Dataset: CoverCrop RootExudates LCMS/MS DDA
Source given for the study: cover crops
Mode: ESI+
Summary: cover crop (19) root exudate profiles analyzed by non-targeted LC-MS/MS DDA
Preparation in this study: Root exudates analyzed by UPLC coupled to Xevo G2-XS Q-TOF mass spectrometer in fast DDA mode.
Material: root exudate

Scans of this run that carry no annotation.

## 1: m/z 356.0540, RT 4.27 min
strong (>30%): 114.0911 149.0198 149.0269 196.1769 204.9768
medium (5-30%): 111.0422 112.1154 141.1141 151.0852 155.1281 204.9897 207.0748 211.1560 224.1319

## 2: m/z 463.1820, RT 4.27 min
strong (>30%): 108.0815 190.1223 190.1305 202.0505 220.0601 463.1771
medium (5-30%): 81.0687 140.0410 220.0699 221.0626 226.1491 244.1568 307.1688 427.1929

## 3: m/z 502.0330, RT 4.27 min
strong (>30%): 149.0297 385.9741
medium (5-30%): 149.0219 226.0104 242.0132 251.9929 279.9800 295.9878 301.0903 313.9872 341.9797 357.0040 357.0280 386.9750

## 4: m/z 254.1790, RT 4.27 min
strong (>30%): 100.1137 124.0783 142.1611
medium (5-30%): 86.0924 86.0983 143.1658 172.0776 180.1424 181.1457 198.1446
weak (<5%): 58.0638 58.0690 86.1037 106.0658

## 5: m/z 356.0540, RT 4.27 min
strong (>30%): 114.0925 149.0253 204.9847
medium (5-30%): 100.1119 141.1144 148.1235 149.0325 166.1680 167.9942 209.0077 210.1483 237.0337 352.9883 353.0055

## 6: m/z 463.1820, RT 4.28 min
strong (>30%): 108.0812 190.1239 202.0522 220.0625
medium (5-30%): 81.0671 81.0722 109.0864 126.0569 144.0694 202.0428 202.0604 203.0513 226.1424 226.1530

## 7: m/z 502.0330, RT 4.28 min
strong (>30%): 385.9743
medium (5-30%): 149.0219 149.0345 221.9663 226.0064 251.9938 269.9993 277.9921 279.9849 323.9751 341.9857 386.9618 386.9807
weak (<5%): 314.9882

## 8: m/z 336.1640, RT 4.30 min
strong (>30%): 112.1141
medium (5-30%): 113.1200 149.0228 149.0303 150.0265 173.0942 177.0871 219.0060 236.1583 237.0091 237.1171 255.1736 318.1874 318.2078

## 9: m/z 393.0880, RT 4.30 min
strong (>30%): 266.1915 307.1139 349.1205 349.1405
medium (5-30%): 149.0288 249.1550 274.0438 274.1264 290.1884 293.1232 311.0529 317.1082 350.1219 352.1934

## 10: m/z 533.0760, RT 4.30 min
strong (>30%): 204.9837 352.9991 429.0517
medium (5-30%): 263.0243 309.0272 354.0027 357.0180 371.0080 411.0393 430.0566
weak (<5%): 113.1223 310.0388 325.8111 459.7084

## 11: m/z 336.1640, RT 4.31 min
strong (>30%): 112.1133
medium (5-30%): 83.0933 95.0616 162.0758 173.0960 179.1323 218.9907 237.0004 237.0913 240.1801 255.1288 255.1732 277.1512 318.1761

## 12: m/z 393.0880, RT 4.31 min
strong (>30%): 349.1261
medium (5-30%): 149.0243 155.9866 156.1363 159.0822 167.0338 201.1381 287.1190 289.0990 307.1127 307.1258 350.1314 350.1443 376.2166

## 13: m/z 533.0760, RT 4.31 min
strong (>30%): 204.9785 204.9892 309.0385 353.0007 429.0467 429.0610 430.0499
medium (5-30%): 205.9932 232.9752 263.1444 309.0233 415.0686 430.0735 510.3324

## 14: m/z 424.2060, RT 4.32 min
strong (>30%): 91.0572 112.1129 316.1761
medium (5-30%): 109.0282 127.0410 172.1345 172.1440 187.0624 202.1581 216.0803 236.1101 316.1940 358.1781 360.7517

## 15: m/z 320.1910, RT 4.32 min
strong (>30%): 216.1736 230.1929
medium (5-30%): 134.1000 148.1151 150.1310 152.1470 205.1818 216.1844 231.1941 231.2043 237.1552 238.1489 274.2168 274.2364

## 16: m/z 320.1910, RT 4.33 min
strong (>30%): 216.1722 230.1921 231.1979 274.2180
medium (5-30%): 148.1081 148.1168 181.0524 217.1803 219.9473 220.1400 239.0584 274.2047 279.1164 279.1297

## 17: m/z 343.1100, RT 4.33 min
strong (>30%): 149.0239
medium (5-30%): 89.0609 150.0333 220.9533
weak (<5%): 89.0550 112.1130 150.0413 159.0746 325.2264

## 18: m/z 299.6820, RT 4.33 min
strong (>30%): 114.0920 219.0778
medium (5-30%): 100.1139 101.0657 141.1114 148.1229 155.1249 172.9793 182.1459 182.1541 195.1665 199.1833 209.1680 213.2257

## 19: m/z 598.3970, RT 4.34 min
strong (>30%): 114.0900 228.1643 341.2440 358.2847 467.3235 580.4158 581.3726 581.3954 581.4204
medium (5-30%): 210.1561 323.2386 336.2258 468.3347 482.7597

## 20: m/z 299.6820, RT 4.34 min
strong (>30%): 114.0920 146.0605 219.0773
medium (5-30%): 83.0899 99.1005 100.0824 100.1117 136.1148 141.1150 148.1188 148.1266 182.1482 209.1674 218.0868

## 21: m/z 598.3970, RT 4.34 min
strong (>30%): 311.1879 337.2189 357.2903 454.3297 580.4021 580.4252 581.3935 581.4177
medium (5-30%): 228.1731 241.1573 340.2626 341.2532 354.2378 467.3229

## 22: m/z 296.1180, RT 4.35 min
strong (>30%): 192.1091 197.0451
medium (5-30%): 95.0869 138.0904 143.0657 171.0848 181.0213 197.0375 209.0925 214.0879 220.1028 237.0051 277.1135 296.1168

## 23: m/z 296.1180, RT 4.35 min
strong (>30%): 192.1010 197.0437
medium (5-30%): 111.0366 113.0634 121.1012 125.0541 126.1360 149.0227 155.0510 192.0886 193.0146 214.0835 236.9941 261.0598

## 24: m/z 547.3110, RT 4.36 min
strong (>30%): 89.0579 89.0637 133.0864 177.1176 385.9713
medium (5-30%): 87.0415 87.0463 134.0944 292.1387 319.0473 324.1378 396.1075 401.2862 460.9984

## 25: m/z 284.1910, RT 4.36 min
strong (>30%): 166.1230 184.1339
medium (5-30%): 121.1028 138.1281 148.1128 167.1264 185.1363 204.9817
weak (<5%): 81.0726 93.0719 107.0897 123.1174 131.0872 167.1048

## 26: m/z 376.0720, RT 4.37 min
strong (>30%): 204.9821
medium (5-30%): 149.0221 149.0291 167.0362 183.0299 214.0500 352.9862 352.9998
weak (<5%): 114.0961 150.0297 185.0386 205.9859 354.0000 371.0089

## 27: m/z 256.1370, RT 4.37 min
strong (>30%): 198.1287 199.1359
medium (5-30%): 175.0887 184.1116 199.1510 200.1412
weak (<5%): 83.0949 133.0546 157.0875 172.1225 184.1254 185.1161 214.1652 238.1621

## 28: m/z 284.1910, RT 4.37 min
strong (>30%): 166.1227 184.1335
medium (5-30%): 81.0707 121.1023 131.0861 138.1287 148.1137
weak (<5%): 79.0547 93.0694 167.1070 167.1281 185.1363 202.1451 204.9834

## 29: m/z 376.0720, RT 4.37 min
strong (>30%): 204.9815 352.9937
medium (5-30%): 149.0243 167.0340 183.0329
weak (<5%): 79.0531 123.0507 160.9923 167.0465 185.0398 205.9819 353.0169 371.0034 371.0174

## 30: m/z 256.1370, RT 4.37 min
strong (>30%): 198.1290 199.1364
medium (5-30%): 171.1088 175.0900 184.1118 200.1417
weak (<5%): 133.0644 157.0871 176.1443 185.1136 238.1560

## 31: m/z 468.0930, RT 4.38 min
strong (>30%): 149.0229 167.0332 204.9798 353.0030 385.9705 429.0581
medium (5-30%): 150.0312 207.0666 280.1566 297.9977 353.0181 371.0061 385.9875 430.0508

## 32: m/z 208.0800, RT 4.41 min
strong (>30%): 84.9600 193.0903
medium (5-30%): 165.0668 165.0764 166.0797 191.0807 192.0785 192.0926 194.0925 206.0975
weak (<5%): 120.0838 121.0305 152.0560

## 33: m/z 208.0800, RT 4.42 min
strong (>30%): 84.9599 165.0720 193.0856 193.0954
medium (5-30%): 120.0820 152.0618 152.0718 165.0646 192.0788 192.0936 194.0928 206.0909 206.1032

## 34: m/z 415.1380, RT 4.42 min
strong (>30%): 227.0583
medium (5-30%): 209.0506 227.0712 228.0640
weak (<5%): 98.1003 100.1180 153.0272 167.0359 191.0416

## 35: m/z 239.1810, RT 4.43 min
strong (>30%): 100.1102 100.1169 112.1118 157.1358
medium (5-30%): 55.0540 75.0560 81.0694 83.0864 83.0914 98.0970 113.1151 131.0960 158.1333 158.1512

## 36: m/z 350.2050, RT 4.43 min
strong (>30%): 112.1117 121.1053 135.0799 251.1239 258.1086 269.1544 286.2273 286.7174 293.1354 315.2088 333.1683 333.1853
medium (5-30%): 169.0854 291.1065

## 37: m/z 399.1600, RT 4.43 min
strong (>30%): 193.0748 211.0757 211.0865 381.1815
medium (5-30%): 89.0583 110.0725 142.1322 193.0631 194.0643 212.0728 212.0904 242.1438 353.2057 382.1896

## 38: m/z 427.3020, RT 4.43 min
strong (>30%): 114.0916 227.1757
medium (5-30%): 115.0967 131.1162 166.1255 184.1367 209.1649 228.1778 244.2045 279.2075 410.2990
weak (<5%): 69.0692 131.1246 227.0587

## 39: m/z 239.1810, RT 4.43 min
strong (>30%): 100.1127 112.1104 112.1168 157.1359
medium (5-30%): 75.0569 83.0869 101.1188 113.1108 116.1138 157.1276 168.1015 221.1720
weak (<5%): 169.1071 194.1649

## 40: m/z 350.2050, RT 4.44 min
strong (>30%): 123.0798 133.1040 149.0966 182.0985 203.1165 227.0634 246.1846 293.1375 303.0897 305.1405 307.1461 309.1328 332.2400 333.1718

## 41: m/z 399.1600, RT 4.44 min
strong (>30%): 211.0831
medium (5-30%): 81.0744 85.0735 89.0625 133.0813 193.0715 194.0979 209.0524 211.0948 227.0614 381.1649 381.1838 381.2014 382.1833

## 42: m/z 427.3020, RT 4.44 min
strong (>30%): 114.0918 227.1771
medium (5-30%): 166.1257 184.1374 228.1616 244.2044 279.2078
weak (<5%): 131.1181 209.1673 226.1942 228.1797 279.2189 296.2334 410.3051

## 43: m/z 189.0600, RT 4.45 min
strong (>30%): 103.0561 107.0500 128.0633 131.0491 133.0637 143.0480 144.0567 147.0446 160.0527 161.0604 174.0685
medium (5-30%): 105.0707 117.0744 121.0666

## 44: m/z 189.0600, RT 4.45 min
strong (>30%): 105.0706 107.0489 115.0566 128.0616 128.0722 131.0471 132.0589 143.0474 145.0648 146.0757 153.0700 160.0544 161.0590 171.0764

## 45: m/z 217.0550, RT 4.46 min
strong (>30%): 128.0622 171.0807
medium (5-30%): 107.0507 127.0549 131.0506 133.0643 152.0639 153.0689 157.0660 160.0520 161.0584 161.0990 172.0854 174.0682

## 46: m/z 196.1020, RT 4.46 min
strong (>30%): 86.0594
medium (5-30%): 55.0556 73.0120 83.0856 86.0710 94.0691 108.0113 114.9497 129.0559 138.0278 153.0460 154.0728 155.0503 167.0769

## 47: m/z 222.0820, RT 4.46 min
strong (>30%): 122.0255
medium (5-30%): 107.0825 122.0190 123.0249 123.1135 134.0630 139.9882 172.0311 204.0998
weak (<5%): 124.0241 148.1225 161.1508 167.0943 173.2160

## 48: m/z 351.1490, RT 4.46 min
strong (>30%): 311.1857 333.1820
medium (5-30%): 84.0466 109.0711 147.1222 165.2058 198.1528 234.1096 253.1463 293.1306 293.1455 307.1524 333.1682 334.1661

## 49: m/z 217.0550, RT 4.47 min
strong (>30%): 128.0634 171.0811
medium (5-30%): 107.0509 115.0559 127.0542 133.0661 141.0707 152.0644 153.0702 158.0744 160.0540 161.0601 161.0970 172.0851

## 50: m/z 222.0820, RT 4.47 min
strong (>30%): 122.0245 122.0321
medium (5-30%): 105.0366 107.0503 120.0856 121.0628 122.9803 133.1087 153.0796 165.0967 173.0125 202.0356 204.0989 204.1070

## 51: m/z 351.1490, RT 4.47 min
strong (>30%): 311.1844 333.1720
medium (5-30%): 121.0329 147.0837 154.1283 194.0976 251.1648 264.1276 293.1321 293.1453 293.1921 304.2245 307.1552 315.1580

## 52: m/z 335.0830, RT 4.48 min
strong (>30%): 129.0554 173.0482 224.0739 231.0961 277.0785
medium (5-30%): 113.1055 129.0434 215.8201 236.0769 264.2832 277.0563 277.0683 295.2145 306.1040

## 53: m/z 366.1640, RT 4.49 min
strong (>30%): 126.0551 208.1376 330.1731 348.1854
medium (5-30%): 98.0604 105.0310 105.0380 108.0454 110.0956 126.0619 127.0385 208.1300 209.1377 331.1866

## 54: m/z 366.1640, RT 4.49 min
strong (>30%): 126.0562 208.1362
medium (5-30%): 105.0304 105.0367 108.0487 109.0255 112.1110 144.0668 190.1324 209.1366 249.0751 330.1686 330.1835 348.1816

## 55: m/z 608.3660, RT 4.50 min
strong (>30%): 89.0609 133.0878
medium (5-30%): 87.0443 177.1123 177.1213 178.1172 221.1362 591.3568
weak (<5%): 134.0898 175.0952 591.3799 592.3558 592.3735

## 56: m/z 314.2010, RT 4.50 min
strong (>30%): 112.1142 154.1229 172.1330 172.1437 254.2158
medium (5-30%): 112.1211 133.1006 152.0605 161.1010 173.1428 196.0858 218.0982 232.1540 233.0677

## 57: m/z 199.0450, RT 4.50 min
strong (>30%): 128.0624 152.0634 171.0820
medium (5-30%): 72.9410 72.9873 117.9449 127.0563 129.0696 131.0502 141.0735 153.0693 172.0836 181.0684 185.1195

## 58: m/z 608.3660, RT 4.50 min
strong (>30%): 89.0603 133.0868 177.1119
medium (5-30%): 221.1388 591.3411 591.3574 591.3808 592.3643 608.3680
weak (<5%): 87.0455 134.0874 175.0942 178.1192 353.2243

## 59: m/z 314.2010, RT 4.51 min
strong (>30%): 172.1352 254.2148
medium (5-30%): 111.1172 112.1104 112.1166 114.0923 145.0197 154.1228 154.1345 215.0675 232.1614 233.0813 249.1174 255.2173

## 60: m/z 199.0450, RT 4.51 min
strong (>30%): 116.9780 127.0641 128.0634 153.0671
medium (5-30%): 115.0580 132.9660 152.0666 153.0745 154.0805 171.0824 171.0907 181.0712 184.0506 185.1231

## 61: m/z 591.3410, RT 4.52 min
strong (>30%): 89.0616 133.0870
medium (5-30%): 89.0697 113.0666 131.0768 582.2539 591.3344
weak (<5%): 127.0580 131.0686 191.1132 233.0892 363.2257 386.1741 574.3774

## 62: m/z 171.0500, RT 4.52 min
strong (>30%): 89.9481 128.0617 131.0501 152.0641 152.0708
medium (5-30%): 88.9821 112.9550 115.0584 127.0581 131.0568 152.0559 153.0690 156.0649 157.0778

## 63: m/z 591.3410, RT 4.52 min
strong (>30%): 89.0638 133.0872
medium (5-30%): 89.0571 89.0686 131.0719 175.1008 177.1122
weak (<5%): 86.0983 87.0496 117.0900 177.1239 528.0234 541.3810 591.3489

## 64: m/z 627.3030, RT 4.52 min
strong (>30%): 298.8722 324.1620 359.1780 383.2386 384.2226 384.9874 538.7812 569.3152 615.6688

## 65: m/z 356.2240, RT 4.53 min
strong (>30%): 114.0932
medium (5-30%): 100.1183 111.0840 148.1192 149.1421 155.1356 183.0597 196.1774 209.1656 223.1490 228.1635 268.1153 275.1128 323.2359

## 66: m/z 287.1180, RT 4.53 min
strong (>30%): 205.1347
medium (5-30%): 100.0498 123.0555 123.0628 124.1234 146.1042 161.0681 171.0822 173.0771 205.1026 206.1422 215.1317 216.1257 269.1660

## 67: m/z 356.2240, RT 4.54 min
strong (>30%): 114.0911 114.0983
medium (5-30%): 97.0657 115.0948 128.0605 148.1187 182.1549 210.1477 213.2029 228.1580 228.1749 238.0375 241.0848 322.2448

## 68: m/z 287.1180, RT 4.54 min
strong (>30%): 205.1350
medium (5-30%): 81.0774 123.0576 205.0973 205.1095 206.1112 260.1036
weak (<5%): 117.0729 157.0838 187.0596 189.0931 206.0993 206.1434 270.1938

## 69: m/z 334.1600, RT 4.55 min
strong (>30%): 135.0804 156.1037 179.1067 188.1086
medium (5-30%): 83.0826 121.0271 136.0869 161.0908 180.1126 206.1181 215.0542 217.0873 234.1147 252.1229

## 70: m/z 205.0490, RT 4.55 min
strong (>30%): 163.0338
medium (5-30%): 136.0213 136.0289 151.0362 164.0365 203.0596
weak (<5%): 151.0286 175.0331 175.0418 203.0689

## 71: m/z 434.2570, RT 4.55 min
strong (>30%): 114.0944 133.0598 145.0698 185.0775 187.0812 193.0388 211.0492 232.0538 241.1490 264.2856 309.0908 321.1355 322.2117 419.0883

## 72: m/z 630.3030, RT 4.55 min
strong (>30%): 341.1506 457.8315 472.6869 595.8581
medium (5-30%): 204.0773 352.1837 397.0402 524.1739 549.1790 556.5549 573.2153 596.3008 613.1185 614.3907

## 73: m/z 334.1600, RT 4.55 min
strong (>30%): 135.0814 156.0992 156.1069
medium (5-30%): 74.0242 107.0536 147.0890 161.0953 173.0519 179.1048 179.1163 188.1076 188.1163 234.1182 293.1400

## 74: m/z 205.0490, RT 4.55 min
strong (>30%): 163.0333
medium (5-30%): 136.0231 203.0643
weak (<5%): 151.0350 164.0347

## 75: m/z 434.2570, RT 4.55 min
strong (>30%): 112.1125 155.1133 220.0361 236.1679 288.1902 297.0365 318.1819 322.1314 323.2434 327.1799 352.1865 362.1366 393.2961 416.2319

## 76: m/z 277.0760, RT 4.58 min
strong (>30%): 121.0282
medium (5-30%): 123.0493 135.0850 161.1015 171.0842 189.0929 213.0951 217.0863
weak (<5%): 95.0496 107.0480 161.0606 161.0927 162.1017 217.0992

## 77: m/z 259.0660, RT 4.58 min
strong (>30%): 121.0291
medium (5-30%): 93.0347 121.0374 171.0874
weak (<5%): 115.0536 137.0634 147.0854 166.0287 177.1030 184.1378 195.0933 200.0842 218.0991 224.2507

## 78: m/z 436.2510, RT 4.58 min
strong (>30%): 100.0762 145.0723 147.1248 155.0504 175.0663 246.1825 293.0913 302.1649 375.2227 391.1391 395.1512 406.9944 418.2787 419.2503

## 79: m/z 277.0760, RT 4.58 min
strong (>30%): 121.0286
medium (5-30%): 107.0501 123.0451 135.0818 161.0943 171.0801 189.0937
weak (<5%): 93.0353 95.0504 161.1033 172.0845 173.0998 217.0857 231.1025

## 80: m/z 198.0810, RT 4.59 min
strong (>30%): 99.0028 99.0117 115.0546 116.0338 128.0624 152.0686 169.0657 183.1049
medium (5-30%): 98.0242 116.9817 129.0695 153.0730 182.0544 182.1091

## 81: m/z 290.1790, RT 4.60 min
strong (>30%): 112.1114 190.1230
medium (5-30%): 83.0873 111.0636 112.1203 113.1117 121.0673 135.0830 161.1060 182.1674 191.1194 191.1324 208.1322 272.2095

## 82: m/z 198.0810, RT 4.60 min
strong (>30%): 99.0049 99.0136 116.0329 116.0403 116.9866
medium (5-30%): 53.0042 70.0258 115.0107 116.9741 116.9801 128.0590 128.0715 141.0758 152.0606

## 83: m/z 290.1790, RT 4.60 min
strong (>30%): 112.1142
medium (5-30%): 83.0851 91.0505 113.1147 135.0796 179.1100 179.1184 181.1053 190.1236 232.1788
weak (<5%): 114.0932 119.0469 173.1016 208.1308

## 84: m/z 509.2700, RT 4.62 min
strong (>30%): 114.0897 131.9494 259.1034 271.0728 295.0863 296.1351 336.1917 372.1134 378.1774 399.1880 405.1749 408.2103 411.1615 434.2881

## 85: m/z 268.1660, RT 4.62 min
strong (>30%): 186.0900 251.1803
medium (5-30%): 95.0867 97.0434 98.0067 107.0898 121.0297 198.0947 208.1073 208.1700 223.0916 239.1104 252.1812 252.1957

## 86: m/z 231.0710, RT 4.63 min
strong (>30%): 145.0647 157.0650 158.0732 170.0728 171.0810 172.0903 173.0973 185.0987 189.0906
medium (5-30%): 127.0548 128.0639 129.0694 161.0959 174.0683

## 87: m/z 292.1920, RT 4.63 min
strong (>30%): 91.0555 200.1678
medium (5-30%): 207.1103
weak (<5%): 87.0530 92.0571 121.0278 149.0653 183.1053 192.1588 194.0384 201.1647 205.1279 207.1346 219.1231

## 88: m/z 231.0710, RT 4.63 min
strong (>30%): 145.0669 157.0640 158.0744 161.0979 171.0816 172.0890 185.0980 189.0909
medium (5-30%): 144.0564 155.0851 170.0712 173.0928 173.1004 174.0677

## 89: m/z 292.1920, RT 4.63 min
strong (>30%): 91.0522 91.0576 200.1655
medium (5-30%): 105.0696 159.9843 160.0878 189.0946 194.0492 201.1611 203.0879 205.1279 210.1177 231.0480 251.1300

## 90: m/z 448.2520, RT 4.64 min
strong (>30%): 129.0654 212.1627 213.0918 304.1535 306.9859 315.0757 325.6580 348.1068 366.1467 370.1934 387.1115 405.1414 418.1876 431.2264

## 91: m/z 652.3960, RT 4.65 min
strong (>30%): 89.0608 133.0863 177.1139 635.3805
medium (5-30%): 87.0452 131.0685 134.0917 175.0975 221.1380 265.1698 459.2547 635.4145 636.3851 636.4083
